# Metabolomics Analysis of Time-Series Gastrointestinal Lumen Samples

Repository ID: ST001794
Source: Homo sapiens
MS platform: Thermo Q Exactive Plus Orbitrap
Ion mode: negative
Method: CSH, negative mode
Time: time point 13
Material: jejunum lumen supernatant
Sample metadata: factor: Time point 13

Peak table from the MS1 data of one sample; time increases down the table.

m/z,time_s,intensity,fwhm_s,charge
440.2746,39,2.4e5,4,-
419.2886,39,2.3e5,2,-
417.2869,39,3.1e5,2,-
183.1373,39,1.9e5,3,-
171.1373,40,6.5e5,3,-
438.3033,40,3.4e5,4,-
537.3229,40,1.7e5,2,-
315.2524,40,4.0e5,2,-
212.9256,40,2.7e5,16,-
310.9004,40,2.0e5,9,-
137.0257,40,2.0e5,9,-
215.0030,40,1.9e5,10,-
207.1374,40,1.7e5,2,-
291.1951,40,1.4e5,3,-
371.2418,40,1.4e5,3,-
496.8882,40,1.1e5,2,-
433.2151,41,3.6e5,1,-
323.1671,41,1.2e5,4,-
213.1845,41,1.9e5,2,-
212.0990,41,1.6e5,5,-
339.2160,42,7.2e5,2,-
271.2265,42,3.3e5,2,-
135.0340,42,2.1e5,6,-
211.2254,42,1.7e5,4,-
335.2213,42,1.0e5,5,-
203.9438,42,9.3e4,4,-
558.2785,42,9.0e5,2,-
119.0688,42,5.4e5,2,-
487.1269,42,3.2e5,3,-
139.0052,42,2.9e5,8,-
567.0998,42,2.3e5,1,-
314.1660,42,2.1e5,3,-
689.4538,42,1.5e5,3,-
329.2104,42,5.7e5,2,-
225.1843,43,2.1e5,2,-
213.0185,43,1.4e5,4,-
485.1315,43,6.6e5,3,1
415.2713,43,5.4e5,3,-
393.1698,43,4.0e5,3,-
361.2846,43,3.2e5,2,-
144.9728,43,2.2e5,11,-
439.3155,43,2.1e5,2,-
350.0863,43,1.4e5,5,-
369.1252,43,1.3e5,2,-
379.2948,43,1.2e5,2,-
242.9840,43,1.0e5,3,-
419.2783,44,7.8e5,2,-
465.2833,44,8.9e5,2,1
595.2867,44,6.0e5,2,-
579.2814,44,3.4e5,2,-
137.0257,44,2.5e5,3,-
213.1352,44,1.3e5,3,-
535.3073,45,9.2e5,2,1
331.2029,45,4.0e5,2,-
567.2911,45,2.0e5,2,-
317.2105,45,8.2e5,2,-
257.1533,45,7.7e5,1,-
521.3278,45,7.4e5,2,-
185.1530,45,4.7e5,2,-
229.1795,45,2.6e5,2,-
197.1532,45,2.1e5,2,-
183.0108,45,2.0e5,3,-
417.2644,45,2.0e5,3,-
520.2651,45,2.0e5,2,-
377.2708,45,2.9e5,3,-
227.2001,45,1.4e5,3,-
369.2388,46,3.6e5,16,-
139.0383,46,2.6e5,3,-
116.9707,47,1.9e5,8,-
213.0205,47,1.4e5,5,-
368.2450,47,1.2e5,5,-
299.0046,47,1.1e5,3,-
341.0860,47,1.0e5,4,-
415.2495,48,1.0e5,4,-
418.9111,48,9.0e4,13,-
336.8971,48,9.9e4,3,-
292.8900,49,2.6e5,15,-
414.8854,49,1.6e5,4,-
396.9288,49,1.4e5,12,-
434.8594,49,1.2e5,4,-
143.9765,49,8.9e4,7,-
212.1024,49,1.3e5,4,-
469.2637,49,9.4e4,4,-
314.9262,49,2.9e5,15,-
213.0165,49,9.8e4,3,-
137.0257,50,2.7e5,4,-
201.0239,50,1.0e5,9,-
124.9666,50,3.0e5,16,-
194.9044,50,1.1e5,5,-
336.9625,50,9.2e4,6,-
293.1779,51,5.8e5,3,1
202.9441,51,5.3e5,15,-
288.9074,51,2.7e5,16,-
233.9226,51,2.2e5,15,-
721.3624,51,1.4e5,2,-
287.9100,51,1.2e5,9,-
711.3340,52,6.6e5,3,1
675.3571,52,5.4e5,3,1
507.2703,52,4.8e5,3,1
271.2266,52,1.8e5,5,-
817.3810,52,1.2e5,3,-
337.0813,52,1.1e5,5,-
238.8689,52,9.6e4,12,-
358.1495,52,1.6e5,3,-
358.9444,52,1.2e5,7,-
323.1879,52,1.2e5,2,-
173.9558,52,4.5e5,18,-
116.9268,52,1.8e5,12,-
276.9414,52,1.1e5,2,-
352.9276,52,9.1e4,9,-
200.9483,53,2.1e5,19,-
212.0957,53,2.1e5,8,-
237.8699,53,1.0e5,14,-
215.0030,53,2.1e5,17,-
240.8692,53,1.4e5,15,-
499.1473,53,1.0e5,4,-
246.9798,54,1.3e5,3,-
279.2315,54,1.3e5,6,-
140.9814,54,1.2e5,10,-
571.2864,54,5.0e5,4,1
137.0257,54,2.9e5,9,-
201.9479,54,1.9e5,21,-
292.9445,54,1.8e5,16,-
576.3282,56,2.9e5,4,1
374.8928,56,1.6e5,16,-
141.9807,56,1.5e5,9,-
220.9549,56,1.1e5,4,-
839.4239,56,9.9e4,4,-
312.8968,56,9.8e4,5,-
232.9779,56,4.0e5,16,-
254.9595,57,2.1e5,15,-
114.9345,57,2.0e5,6,-
209.9329,57,1.7e5,19,-
336.9082,57,1.1e5,4,-
135.0341,57,2.1e5,17,-
474.8512,57,9.7e4,4,-
199.1689,58,5.4e5,6,1
367.2140,58,1.8e5,2,-
204.9400,58,1.1e5,5,-
210.9302,58,5.9e5,15,-
212.0208,58,5.5e5,2,-
220.0186,58,1.1e5,3,-
203.9439,58,1.0e5,3,-
286.9105,59,5.5e5,18,-
531.3152,59,2.2e5,3,1
597.3023,59,1.6e5,3,-
139.0052,59,2.5e5,10,-
144.9728,59,2.0e5,8,-
271.1692,59,1.7e5,5,-
368.2451,59,1.4e5,6,-
269.2475,59,9.4e4,11,-
212.0580,60,5.4e5,38,-
212.0546,60,3.9e5,28,-
415.2236,60,3.6e5,4,1
638.3282,60,3.4e5,4,1
457.2787,60,1.8e5,4,1
178.9435,61,2.0e5,16,-
157.0852,61,1.1e5,2,-
145.0489,61,1.7e5,4,-
456.3340,61,1.6e5,4,-
238.9104,61,1.6e5,2,-
215.0810,61,1.2e5,8,-
298.1287,61,1.1e5,4,-
307.1933,62,8.4e5,4,1
1161.6507,62,7.6e5,2,1
552.3287,62,2.5e5,4,-
299.2578,62,2.4e5,5,-
135.0341,62,2.3e5,6,-
1017.5783,62,1.6e5,4,-
178.3376,62,1.4e5,6,-
397.1330,62,1.3e5,4,-
1377.7324,62,1.5e5,5,-
752.3757,62,1.3e5,6,-
411.2401,62,2.5e5,3,-
737.0229,62,1.5e5,4,-
337.2038,63,5.7e5,4,1
156.9415,63,4.2e5,16,-
297.2419,63,4.1e5,14,-
236.9148,63,3.2e5,10,-
244.0633,63,2.9e5,19,-
743.3810,63,2.1e5,4,1
177.9473,63,1.6e5,2,-
776.3807,63,1.5e5,4,-
480.3782,63,2.4e5,2,-
156.9956,63,2.2e5,15,-
233.1532,63,1.8e5,3,-
388.2508,63,1.5e5,2,-
825.4089,63,1.5e5,3,-
703.3696,63,1.4e5,5,-
121.0277,63,1.2e5,9,-
760.3794,63,1.2e5,4,-
377.2708,64,6.3e5,5,1
212.0531,64,3.2e5,8,-
184.3535,64,3.0e5,5,-
304.2110,64,2.3e5,4,-
559.3095,64,2.3e5,3,-
737.7486,64,1.1e5,4,-
443.2994,64,6.0e5,3,1
184.3482,64,5.4e5,5,-
820.3998,64,4.7e5,7,-
